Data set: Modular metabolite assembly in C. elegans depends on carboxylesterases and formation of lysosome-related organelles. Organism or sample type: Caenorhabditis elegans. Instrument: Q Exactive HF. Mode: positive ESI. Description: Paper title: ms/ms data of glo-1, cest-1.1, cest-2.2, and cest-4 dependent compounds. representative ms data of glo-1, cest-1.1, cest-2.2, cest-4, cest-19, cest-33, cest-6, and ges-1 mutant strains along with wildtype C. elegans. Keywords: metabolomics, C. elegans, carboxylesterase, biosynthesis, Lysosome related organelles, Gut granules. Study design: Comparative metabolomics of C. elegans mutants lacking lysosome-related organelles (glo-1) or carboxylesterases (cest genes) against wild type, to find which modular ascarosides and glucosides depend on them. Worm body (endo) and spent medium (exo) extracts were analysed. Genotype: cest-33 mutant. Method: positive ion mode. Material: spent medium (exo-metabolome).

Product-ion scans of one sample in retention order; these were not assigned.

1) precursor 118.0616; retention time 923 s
53.039 -> 13.4
58.066 -> 78.7
59.073 -> 100.0
62.074 -> 5.7
72.081 -> 12.5
74.097 -> 3.1
91.052 -> 6.6
95.046 -> 9.1
100.108 -> 16.9
105.040 -> 2.6
118.062 -> 58.9

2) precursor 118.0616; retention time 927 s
53.039 -> 13.5
58.065 -> 86.0
59.073 -> 100.0
62.074 -> 6.4
72.081 -> 11.6
76.933 -> 2.9
91.052 -> 5.6
95.046 -> 8.3
100.108 -> 18.0
105.040 -> 3.8
118.062 -> 61.8

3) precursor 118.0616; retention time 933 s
53.039 -> 13.4
58.065 -> 85.7
59.073 -> 100.0
62.074 -> 6.5
72.081 -> 11.7
74.097 -> 2.9
76.933 -> 2.5
91.052 -> 6.0
95.046 -> 7.9
100.108 -> 16.6
105.040 -> 3.6
118.062 -> 52.5

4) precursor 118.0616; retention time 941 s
53.039 -> 13.8
58.065 -> 87.3
59.073 -> 100.0
72.081 -> 12.0
74.097 -> 4.4
91.052 -> 7.6
95.046 -> 9.2
100.108 -> 19.4
105.040 -> 3.3
118.062 -> 63.0

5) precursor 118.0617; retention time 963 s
53.039 -> 16.2
58.065 -> 89.9
59.073 -> 100.0
72.081 -> 14.3
74.097 -> 4.2
91.052 -> 4.9
95.046 -> 11.2
100.108 -> 24.6
105.040 -> 4.4
118.062 -> 62.9

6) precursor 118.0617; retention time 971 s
53.039 -> 15.4
58.066 -> 88.0
59.073 -> 100.0
62.075 -> 4.8
72.081 -> 14.5
74.097 -> 3.5
76.933 -> 2.7
91.052 -> 7.0
95.046 -> 10.8
100.108 -> 20.6
105.040 -> 4.6
118.062 -> 68.1

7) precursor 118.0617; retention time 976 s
53.039 -> 14.9
58.066 -> 88.1
59.073 -> 100.0
62.074 -> 7.3
72.081 -> 13.3
74.097 -> 3.9
91.052 -> 7.6
95.046 -> 11.0
100.108 -> 19.3
105.040 -> 3.9
118.062 -> 65.6

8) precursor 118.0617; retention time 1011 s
53.039 -> 20.1
58.066 -> 90.9
59.073 -> 100.0
72.081 -> 16.3
74.097 -> 2.9
76.933 -> 2.9
81.033 -> 2.6
91.052 -> 9.8
95.046 -> 11.5
100.108 -> 20.5
105.040 -> 4.9
118.062 -> 92.0

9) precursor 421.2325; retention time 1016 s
56.965 -> 1.4
57.070 -> 1.0
80.947 -> 2.2
86.095 -> 5.2
90.974 -> 2.7
124.998 -> 1.3
146.982 -> 18.9
163.016 -> 1.0
184.073 -> 1.4
203.044 -> 5.0
216.923 -> 1.0
221.055 -> 5.6
319.194 -> 1.5
321.144 -> 37.1
337.205 -> 1.9
341.179 -> 8.8
376.259 -> 6.9
421.233 -> 100.0

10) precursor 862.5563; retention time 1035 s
60.081 -> 4.4
71.073 -> 2.8
86.095 -> 28.6
98.980 -> 1.2
104.102 -> 2.1
124.998 -> 13.5
146.982 -> 4.2
184.073 -> 100.0
185.077 -> 1.5
679.489 -> 4.4
803.482 -> 1.0

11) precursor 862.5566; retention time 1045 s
60.081 -> 4.4
71.073 -> 2.4
86.095 -> 28.3
98.980 -> 1.3
104.102 -> 2.1
124.998 -> 14.0
146.982 -> 4.0
184.073 -> 100.0
185.077 -> 1.0
679.489 -> 4.1

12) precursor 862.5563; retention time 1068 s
60.081 -> 4.1
71.073 -> 2.8
86.095 -> 28.5
98.980 -> 1.2
104.102 -> 1.9
124.998 -> 14.2
146.982 -> 4.4
184.073 -> 100.0
185.077 -> 1.2
679.490 -> 4.8
803.481 -> 1.2

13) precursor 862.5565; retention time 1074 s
60.081 -> 4.1
71.073 -> 2.6
86.095 -> 29.1
98.980 -> 1.4
104.102 -> 2.0
124.998 -> 14.0
146.982 -> 4.2
184.073 -> 100.0
185.077 -> 1.2
679.490 -> 4.9
803.480 -> 1.0

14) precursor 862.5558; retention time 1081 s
60.081 -> 4.2
71.073 -> 2.7
81.069 -> 1.1
86.095 -> 30.2
98.980 -> 1.4
104.102 -> 1.8
124.998 -> 13.6
146.982 -> 5.1
184.073 -> 100.0
185.077 -> 1.3
591.402 -> 1.0
661.480 -> 1.1
679.489 -> 5.9
803.481 -> 1.1

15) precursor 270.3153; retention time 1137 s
57.070 -> 2.7
85.100 -> 1.4
102.123 -> 3.2
184.206 -> 0.8
186.222 -> 14.5
214.040 -> 1.7
241.063 -> 0.5
242.072 -> 5.4
270.315 -> 100.0

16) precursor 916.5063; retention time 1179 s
67.054 -> 5.5
71.073 -> 5.0
79.054 -> 4.8
81.069 -> 2.8
86.095 -> 36.2
91.052 -> 9.2
93.066 -> 4.3
95.082 -> 2.9
105.065 -> 3.9
117.066 -> 3.7
119.083 -> 2.2
131.085 -> 3.1
146.982 -> 29.2
487.222 -> 2.8
643.472 -> 4.8
665.454 -> 100.0
789.446 -> 25.6
848.519 -> 13.0

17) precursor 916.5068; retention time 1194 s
67.054 -> 4.1
71.073 -> 4.4
79.054 -> 4.6
81.069 -> 2.9
86.095 -> 31.5
91.052 -> 8.0
93.067 -> 3.9
95.082 -> 2.3
105.065 -> 3.6
117.066 -> 2.8
119.083 -> 2.1
131.085 -> 3.3
146.982 -> 27.7
487.222 -> 2.5
643.472 -> 4.8
665.454 -> 100.0
789.446 -> 24.9
848.520 -> 12.1

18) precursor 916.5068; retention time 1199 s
67.054 -> 4.5
71.073 -> 4.9
79.054 -> 5.3
81.069 -> 2.8
86.095 -> 33.1
91.052 -> 8.9
93.066 -> 4.1
95.082 -> 2.8
105.065 -> 3.5
117.066 -> 3.3
119.083 -> 2.5
131.085 -> 3.4
146.982 -> 29.1
487.222 -> 2.9
643.472 -> 4.3
665.454 -> 100.0
789.446 -> 26.2
848.519 -> 13.1

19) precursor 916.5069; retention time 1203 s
67.054 -> 4.9
71.073 -> 4.7
79.054 -> 5.6
81.069 -> 3.0
86.095 -> 35.0
91.052 -> 9.0
93.066 -> 4.3
95.082 -> 2.5
105.065 -> 3.8
117.066 -> 3.6
119.083 -> 2.5
131.085 -> 4.3
146.982 -> 29.6
487.222 -> 2.9
643.472 -> 4.2
665.453 -> 100.0
789.446 -> 24.4
848.519 -> 11.7

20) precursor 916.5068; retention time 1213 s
67.054 -> 4.4
71.073 -> 4.7
79.054 -> 5.4
81.069 -> 2.7
86.095 -> 33.3
91.052 -> 8.3
93.066 -> 4.4
95.082 -> 2.0
105.065 -> 3.6
117.066 -> 2.8
119.083 -> 2.2
131.085 -> 3.2
146.982 -> 29.5
487.222 -> 2.9
643.472 -> 4.3
665.453 -> 100.0
789.446 -> 26.2
848.519 -> 12.7

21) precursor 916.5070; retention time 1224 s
67.054 -> 4.8
71.073 -> 5.9
79.054 -> 5.5
81.069 -> 3.3
86.095 -> 36.1
91.052 -> 9.7
93.067 -> 5.0
95.082 -> 3.0
105.065 -> 3.8
117.066 -> 3.5
119.083 -> 2.5
131.085 -> 2.9
146.982 -> 30.3
487.222 -> 2.8
643.472 -> 4.6
665.454 -> 100.0
789.446 -> 25.4
848.519 -> 13.6

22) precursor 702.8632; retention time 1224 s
81.069 -> 1.3
90.974 -> 72.9
158.964 -> 25.6
184.073 -> 1.5
226.951 -> 100.0
294.939 -> 3.7
362.926 -> 9.8
385.330 -> 1.1
422.311 -> 1.2
561.488 -> 2.1

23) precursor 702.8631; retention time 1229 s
90.974 -> 72.5
105.065 -> 1.1
158.964 -> 27.0
226.951 -> 100.0
294.939 -> 3.3
362.926 -> 9.5
422.311 -> 1.2
561.487 -> 1.4

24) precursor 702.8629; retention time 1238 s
90.974 -> 70.1
158.964 -> 23.9
226.951 -> 100.0
294.939 -> 4.1
362.926 -> 10.0
421.308 -> 1.1
422.311 -> 1.2

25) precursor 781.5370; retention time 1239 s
184.073 -> 10.1
257.078 -> 13.5
272.102 -> 11.3
357.167 -> 10.9
407.219 -> 6.8
425.230 -> 40.4
493.292 -> 18.5
519.308 -> 11.6
543.345 -> 6.7
545.323 -> 61.9
561.355 -> 16.0
613.386 -> 22.3
629.417 -> 6.6
655.432 -> 9.2
681.448 -> 36.5
749.511 -> 16.4
763.526 -> 54.8
781.536 -> 100.0

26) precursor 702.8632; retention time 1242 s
90.974 -> 74.0
158.964 -> 26.7
226.951 -> 100.0
294.939 -> 4.4
362.926 -> 10.3
422.311 -> 1.6

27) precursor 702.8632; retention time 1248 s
90.974 -> 72.9
158.964 -> 25.0
226.951 -> 100.0
294.939 -> 3.9
362.926 -> 10.0
421.307 -> 1.0
422.310 -> 1.6
430.913 -> 1.2

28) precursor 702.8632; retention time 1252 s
87.042 -> 1.0
90.974 -> 73.5
158.964 -> 25.5
226.951 -> 100.0
294.939 -> 3.8
362.926 -> 10.2
421.307 -> 1.3
422.311 -> 1.9

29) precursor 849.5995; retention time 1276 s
257.078 -> 7.5
272.102 -> 5.7
357.167 -> 6.8
425.230 -> 16.7
475.282 -> 5.3
493.292 -> 18.6
561.355 -> 11.0
587.371 -> 7.1
613.386 -> 32.8
629.417 -> 7.1
655.433 -> 5.2
681.448 -> 22.6
697.479 -> 4.8
749.511 -> 14.1
791.558 -> 6.2
817.573 -> 16.5
831.589 -> 43.9
849.599 -> 100.0

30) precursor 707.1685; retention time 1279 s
73.047 -> 2.0
91.055 -> 1.9
93.051 -> 0.5
176.840 -> 0.5
225.043 -> 0.7
287.007 -> 0.6
301.058 -> 0.5
356.070 -> 0.6
357.067 -> 0.9
358.067 -> 0.8
645.543 -> 0.6
646.546 -> 5.7
647.549 -> 7.1
707.168 -> 100.0

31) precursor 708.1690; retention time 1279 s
73.047 -> 0.6
91.055 -> 1.0
647.549 -> 0.5
648.552 -> 1.9
708.169 -> 100.0

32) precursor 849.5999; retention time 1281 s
218.055 -> 3.4
257.078 -> 6.4
272.102 -> 4.5
357.167 -> 5.2
425.230 -> 12.4
475.282 -> 3.5
493.292 -> 14.1
545.324 -> 5.4
561.355 -> 8.1
587.370 -> 5.8
613.386 -> 19.8
629.417 -> 6.7
681.449 -> 8.0
723.495 -> 5.7
749.511 -> 20.1
817.573 -> 9.8
831.589 -> 38.0
849.599 -> 100.0

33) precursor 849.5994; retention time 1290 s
218.055 -> 3.9
257.078 -> 6.4
272.102 -> 4.1
357.167 -> 3.2
425.229 -> 13.4
493.292 -> 5.5
519.308 -> 6.7
545.323 -> 28.3
561.355 -> 2.9
613.386 -> 3.3
627.402 -> 3.4
629.417 -> 3.1
711.495 -> 2.8
749.511 -> 6.2
779.558 -> 2.8
817.572 -> 2.7
831.589 -> 31.0
849.599 -> 100.0

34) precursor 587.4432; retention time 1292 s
59.049 -> 0.5
73.029 -> 0.6
87.042 -> 1.4
587.443 -> 100.0

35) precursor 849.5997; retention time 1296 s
218.055 -> 4.6
257.078 -> 6.1
272.102 -> 4.8
341.172 -> 2.3
357.167 -> 3.5
407.219 -> 2.4
425.230 -> 13.6
493.292 -> 3.8
519.308 -> 6.8
545.324 -> 31.2
561.355 -> 2.6
627.401 -> 2.9
711.495 -> 3.0
749.511 -> 3.7
779.558 -> 5.2
817.571 -> 2.8
831.589 -> 30.2
849.599 -> 100.0

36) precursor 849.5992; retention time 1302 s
218.055 -> 4.3
219.063 -> 1.9
257.078 -> 5.8
272.102 -> 2.9
357.167 -> 2.0
425.230 -> 9.7
459.287 -> 2.1
475.282 -> 2.9
489.298 -> 2.2
493.292 -> 2.1
507.308 -> 3.8
519.308 -> 4.6
545.323 -> 12.7
627.402 -> 2.2
666.456 -> 2.9
779.557 -> 2.0
831.589 -> 24.6
849.598 -> 100.0

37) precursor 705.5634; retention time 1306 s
645.542 -> 12.9
705.563 -> 100.0

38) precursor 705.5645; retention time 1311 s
645.542 -> 12.9
705.563 -> 100.0

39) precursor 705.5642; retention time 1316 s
90.974 -> 0.6
95.082 -> 0.6
107.962 -> 0.6
645.542 -> 11.8
705.563 -> 100.0

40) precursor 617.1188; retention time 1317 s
55.055 -> 0.9
57.070 -> 0.8
67.054 -> 1.0
69.070 -> 1.0
79.054 -> 0.8
81.069 -> 1.0
82.065 -> 4.0
83.085 -> 0.8
93.066 -> 1.2
95.082 -> 1.5
96.077 -> 0.8
107.081 -> 0.7
109.097 -> 0.8
250.253 -> 30.1
251.256 -> 6.0
301.059 -> 0.7
345.238 -> 0.8
617.118 -> 100.0

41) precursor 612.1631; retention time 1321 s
73.047 -> 22.4
87.042 -> 3.7
91.055 -> 28.2
114.070 -> 8.8
167.055 -> 4.5
223.064 -> 51.0
225.043 -> 70.0
227.022 -> 6.5
266.999 -> 6.4
268.978 -> 4.5
281.051 -> 12.0
283.030 -> 18.6
285.010 -> 20.0
297.082 -> 9.5
299.062 -> 100.0
322.078 -> 4.6
355.070 -> 68.9
373.080 -> 3.6

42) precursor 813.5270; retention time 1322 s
81.069 -> 7.2
257.078 -> 8.8
383.183 -> 12.1
409.198 -> 100.0
425.230 -> 7.0
451.245 -> 7.6
477.261 -> 39.7
491.277 -> 7.1
545.324 -> 25.8
645.376 -> 10.9
695.427 -> 7.9
697.443 -> 6.4
713.438 -> 12.2
737.475 -> 30.4
755.485 -> 12.6
781.501 -> 13.8
795.516 -> 16.9
813.524 -> 51.8

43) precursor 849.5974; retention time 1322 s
81.069 -> 2.8
217.011 -> 3.1
257.078 -> 4.1
272.102 -> 3.0
339.156 -> 4.4
357.167 -> 10.8
437.230 -> 3.6
451.245 -> 21.0
461.229 -> 4.5
463.245 -> 3.9
477.261 -> 100.0
479.240 -> 3.0
559.339 -> 11.2
666.457 -> 3.2
773.583 -> 4.1
817.576 -> 5.1
831.589 -> 36.5
849.602 -> 64.8

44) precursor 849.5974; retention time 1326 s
81.069 -> 2.2
218.055 -> 1.9
257.078 -> 3.8
272.102 -> 3.3
339.157 -> 3.9
357.167 -> 9.2
437.230 -> 3.7
451.245 -> 17.6
461.230 -> 3.1
463.245 -> 4.2
477.261 -> 100.0
479.240 -> 2.1
559.339 -> 9.9
666.457 -> 2.3
773.584 -> 3.7
817.570 -> 6.2
831.589 -> 34.8
849.599 -> 49.4

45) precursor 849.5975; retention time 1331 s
81.069 -> 3.0
218.055 -> 2.4
235.045 -> 2.8
257.078 -> 6.1
272.102 -> 3.4
339.157 -> 4.7
357.167 -> 9.4
437.230 -> 4.1
451.245 -> 19.9
461.230 -> 3.5
463.246 -> 4.0
477.261 -> 100.0
559.339 -> 12.2
666.457 -> 2.9
773.584 -> 5.0
817.571 -> 15.9
831.589 -> 42.6
849.602 -> 76.4

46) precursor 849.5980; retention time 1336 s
81.069 -> 2.9
218.055 -> 5.9
235.045 -> 2.9
257.078 -> 6.2
272.102 -> 5.5
357.167 -> 6.4
391.224 -> 2.9
407.219 -> 4.6
422.242 -> 3.8
439.245 -> 2.9
451.245 -> 9.4
477.261 -> 38.5
559.339 -> 7.0
666.457 -> 3.0
773.584 -> 4.1
817.571 -> 22.3
831.589 -> 40.0
849.596 -> 100.0

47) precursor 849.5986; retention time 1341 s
217.011 -> 3.1
218.055 -> 6.0
257.078 -> 5.7
272.102 -> 4.1
357.167 -> 4.1
391.225 -> 3.7
407.219 -> 5.2
421.235 -> 3.3
422.243 -> 5.1
433.344 -> 3.4
439.245 -> 3.6
451.245 -> 6.2
477.261 -> 15.2
515.422 -> 2.5
559.339 -> 5.7
817.572 -> 18.1
831.589 -> 36.4
849.597 -> 100.0

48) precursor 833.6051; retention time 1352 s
67.054 -> 0.7
81.069 -> 1.2
87.042 -> 1.4
95.082 -> 0.9
231.063 -> 1.4
242.055 -> 1.1
243.063 -> 3.5
257.078 -> 1.1
625.532 -> 0.9
759.568 -> 9.5
769.552 -> 1.2
773.584 -> 4.3
801.506 -> 1.3
801.579 -> 19.9
802.586 -> 1.2
803.595 -> 3.2
815.595 -> 0.8
833.603 -> 100.0

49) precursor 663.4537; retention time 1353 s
57.070 -> 31.5
91.052 -> 2.5
147.117 -> 3.5
251.047 -> 8.1
327.078 -> 79.3
383.141 -> 29.9
439.203 -> 18.0
495.266 -> 100.0
551.328 -> 74.6
607.391 -> 21.2
663.454 -> 2.1

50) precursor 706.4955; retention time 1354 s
57.070 -> 32.7
91.052 -> 1.4
147.117 -> 3.8
251.047 -> 7.2
307.109 -> 2.2
327.078 -> 85.7
383.141 -> 65.0
439.203 -> 32.1
495.266 -> 56.8
551.328 -> 100.0
607.391 -> 75.3
663.453 -> 20.4
706.506 -> 1.1

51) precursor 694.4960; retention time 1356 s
57.070 -> 35.1
69.070 -> 1.1
81.069 -> 1.2
91.052 -> 2.0
105.065 -> 1.1
147.117 -> 4.4
251.047 -> 6.8
307.109 -> 2.2
327.078 -> 90.7
383.141 -> 73.1
439.203 -> 34.0
495.266 -> 52.6
551.328 -> 100.0
607.391 -> 80.5
663.453 -> 23.8

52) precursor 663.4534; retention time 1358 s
57.070 -> 35.6
91.052 -> 2.2
147.117 -> 4.8
251.047 -> 9.7
307.110 -> 1.5
327.078 -> 90.3
383.141 -> 34.1
439.203 -> 19.9
495.266 -> 100.0
551.328 -> 76.9
607.391 -> 22.3
663.453 -> 2.0

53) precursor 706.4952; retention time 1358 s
57.070 -> 31.3
91.051 -> 1.6
147.117 -> 3.4
251.047 -> 7.1
307.109 -> 2.0
327.078 -> 75.6
383.141 -> 60.5
439.203 -> 27.1
495.266 -> 54.5
551.328 -> 100.0
607.391 -> 72.9
663.453 -> 17.9

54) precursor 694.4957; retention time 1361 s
57.070 -> 32.7
91.052 -> 1.6
105.065 -> 1.0
147.117 -> 4.2
251.047 -> 8.0
307.109 -> 1.8
327.078 -> 85.7
383.141 -> 72.9
439.203 -> 34.9
495.266 -> 52.5
551.328 -> 100.0
607.391 -> 83.1
663.453 -> 23.7

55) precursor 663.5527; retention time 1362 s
57.070 -> 31.9
91.052 -> 2.6
147.117 -> 4.0
251.047 -> 7.6
307.109 -> 1.2
327.078 -> 81.6
383.141 -> 30.3
439.203 -> 18.8
495.266 -> 100.0
551.328 -> 73.9
607.391 -> 20.3
663.553 -> 10.3

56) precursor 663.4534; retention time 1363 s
57.070 -> 39.3
91.052 -> 2.8
147.117 -> 4.9
251.047 -> 10.3
307.109 -> 1.5
327.078 -> 100.0
383.141 -> 41.9
439.203 -> 18.8
495.266 -> 88.8
551.328 -> 66.7
607.391 -> 18.9
663.453 -> 1.9

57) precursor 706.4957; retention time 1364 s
57.070 -> 31.5
91.051 -> 1.4
147.117 -> 3.2
251.047 -> 7.6
307.109 -> 1.8
327.078 -> 91.4
383.141 -> 67.1
439.203 -> 33.1
495.266 -> 54.4
551.328 -> 100.0
607.391 -> 76.9
663.453 -> 17.6

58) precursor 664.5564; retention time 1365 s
57.070 -> 47.6
58.074 -> 5.3
91.052 -> 3.5
147.117 -> 5.0
251.047 -> 9.6
252.050 -> 3.9
327.078 -> 76.4
328.081 -> 57.6
383.141 -> 23.4
384.144 -> 28.6
439.203 -> 11.0
440.207 -> 18.7
495.266 -> 40.3
496.269 -> 100.0
551.328 -> 20.3
552.332 -> 84.8
608.394 -> 26.9
664.556 -> 50.2

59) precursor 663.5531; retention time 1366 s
57.070 -> 35.2
91.052 -> 2.4
147.117 -> 4.8
251.047 -> 10.2
307.109 -> 1.5
327.078 -> 100.0
383.141 -> 37.4
439.203 -> 20.0
495.266 -> 94.4
551.328 -> 72.8
603.532 -> 2.1
607.391 -> 19.5
663.553 -> 44.3

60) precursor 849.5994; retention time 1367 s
81.069 -> 1.5
95.082 -> 1.3
146.982 -> 1.3
218.055 -> 1.6
231.136 -> 2.6
257.078 -> 2.9
272.102 -> 1.7
369.167 -> 3.0
383.183 -> 14.8
393.167 -> 1.5
395.183 -> 4.1
409.199 -> 100.0
411.178 -> 1.4
491.277 -> 11.2
666.457 -> 3.1
817.571 -> 2.8
831.589 -> 27.7
849.598 -> 49.5

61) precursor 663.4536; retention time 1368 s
57.070 -> 31.9
91.052 -> 2.1
147.117 -> 3.9
251.047 -> 9.1
307.109 -> 1.3
327.078 -> 80.0
383.141 -> 30.6
439.203 -> 17.4
495.266 -> 100.0
551.328 -> 72.3
603.532 -> 4.0
607.391 -> 20.4
663.452 -> 2.0

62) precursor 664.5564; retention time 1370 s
57.070 -> 26.8
58.074 -> 2.5
147.117 -> 2.6
251.047 -> 4.6
252.050 -> 2.1
327.078 -> 37.3
328.081 -> 28.8
383.141 -> 12.1
384.144 -> 13.5
439.203 -> 5.8
440.207 -> 11.3
495.266 -> 25.7
496.269 -> 61.2
551.328 -> 12.2
552.332 -> 51.6
604.536 -> 4.5
608.394 -> 18.1
664.556 -> 100.0

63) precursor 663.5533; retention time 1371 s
57.070 -> 27.3
91.052 -> 2.1
147.117 -> 3.3
251.047 -> 6.9
307.109 -> 1.1
327.078 -> 75.7
383.141 -> 26.7
439.203 -> 15.5
495.266 -> 78.2
551.328 -> 58.4
603.532 -> 5.6
607.391 -> 16.3
663.553 -> 100.0

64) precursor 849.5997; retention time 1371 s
81.069 -> 1.3
218.055 -> 1.9
231.136 -> 2.1
257.078 -> 2.3
271.094 -> 1.1
272.102 -> 1.4
369.167 -> 2.9
383.183 -> 14.7
393.167 -> 2.0
395.183 -> 3.2
408.191 -> 1.4
409.199 -> 100.0
411.178 -> 1.3
491.277 -> 10.3
666.457 -> 2.2
817.572 -> 2.0
831.589 -> 27.7
849.598 -> 45.1

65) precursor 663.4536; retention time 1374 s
57.070 -> 33.4
91.052 -> 2.1
100.108 -> 1.2
147.117 -> 4.4
251.047 -> 9.5
307.109 -> 1.6
327.078 -> 81.8
383.141 -> 32.7
439.203 -> 21.3
495.266 -> 100.0
533.489 -> 1.0
551.328 -> 76.0
603.532 -> 7.6
607.391 -> 22.4

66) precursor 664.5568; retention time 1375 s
57.070 -> 27.3
58.074 -> 3.0
147.117 -> 3.2
251.047 -> 4.8
252.050 -> 2.1
327.078 -> 42.2
328.082 -> 29.8
383.141 -> 13.4
384.144 -> 14.4
439.203 -> 6.0
440.207 -> 8.9
495.266 -> 21.4
496.269 -> 55.3
551.328 -> 9.8
552.332 -> 44.8
604.536 -> 4.6
608.394 -> 13.6
664.557 -> 100.0

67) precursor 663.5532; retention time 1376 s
57.070 -> 24.1
91.052 -> 1.8
100.108 -> 0.7
105.065 -> 0.7
147.117 -> 2.9
251.047 -> 6.0
307.109 -> 0.8
327.078 -> 60.1
383.141 -> 22.3
439.203 -> 13.2
495.266 -> 62.7
551.328 -> 46.8
603.532 -> 5.4
607.391 -> 12.4
663.553 -> 100.0

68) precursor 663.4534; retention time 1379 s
57.070 -> 33.8
91.052 -> 2.9
100.108 -> 1.6
147.117 -> 4.0
251.047 -> 9.5
307.109 -> 1.3
327.078 -> 84.3
383.141 -> 34.3
439.203 -> 20.9
495.266 -> 100.0
551.328 -> 79.4
603.532 -> 8.1
607.391 -> 19.8

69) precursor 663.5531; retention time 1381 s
57.070 -> 22.4
71.982 -> 0.8
91.052 -> 1.8
100.108 -> 0.8
105.065 -> 0.8
147.117 -> 3.2
251.047 -> 5.9
307.110 -> 0.8
327.078 -> 59.1
383.141 -> 21.6
439.203 -> 14.7
495.266 -> 73.5
551.328 -> 54.4
603.532 -> 4.7
607.391 -> 15.8
663.553 -> 100.0

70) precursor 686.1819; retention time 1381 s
73.047 -> 33.9
91.055 -> 54.3
114.070 -> 16.4
167.055 -> 8.1
223.064 -> 51.3
225.043 -> 85.4
227.022 -> 10.6
266.999 -> 9.2
268.978 -> 8.1
281.051 -> 11.9
283.030 -> 22.7
285.010 -> 36.3
297.082 -> 7.9
299.062 -> 99.6
355.070 -> 100.0
359.028 -> 15.5
373.081 -> 7.4
429.089 -> 15.3

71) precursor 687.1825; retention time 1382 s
73.047 -> 38.3
91.055 -> 77.5
114.070 -> 27.3
223.064 -> 60.2
224.063 -> 17.9
225.043 -> 100.0
226.042 -> 28.7
283.030 -> 21.5
284.029 -> 11.7
285.010 -> 32.9
286.009 -> 16.9
299.062 -> 98.4
300.061 -> 50.0
355.070 -> 70.0
356.070 -> 69.5
359.028 -> 10.8
360.029 -> 11.1
430.089 -> 16.7

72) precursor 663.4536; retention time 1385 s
57.070 -> 36.7
71.982 -> 1.2
81.069 -> 1.1
91.052 -> 2.7
147.117 -> 4.5
251.047 -> 9.5
307.109 -> 1.5
327.078 -> 90.8
383.141 -> 36.3
439.203 -> 20.5
495.266 -> 100.0
551.328 -> 76.6
603.532 -> 5.0
607.391 -> 23.2
663.455 -> 2.3

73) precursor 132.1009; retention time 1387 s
60.081 -> 29.0
73.029 -> 100.0
86.095 -> 1.7
104.102 -> 1.1
132.101 -> 34.3

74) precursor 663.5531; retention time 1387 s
57.070 -> 33.1
71.982 -> 1.8
91.052 -> 2.5
100.108 -> 1.6
147.117 -> 4.5
251.047 -> 7.7
307.110 -> 1.5
327.078 -> 83.0
383.141 -> 32.3
439.203 -> 19.2
495.266 -> 100.0
551.328 -> 73.4
603.532 -> 3.7
607.391 -> 21.1
663.553 -> 75.2
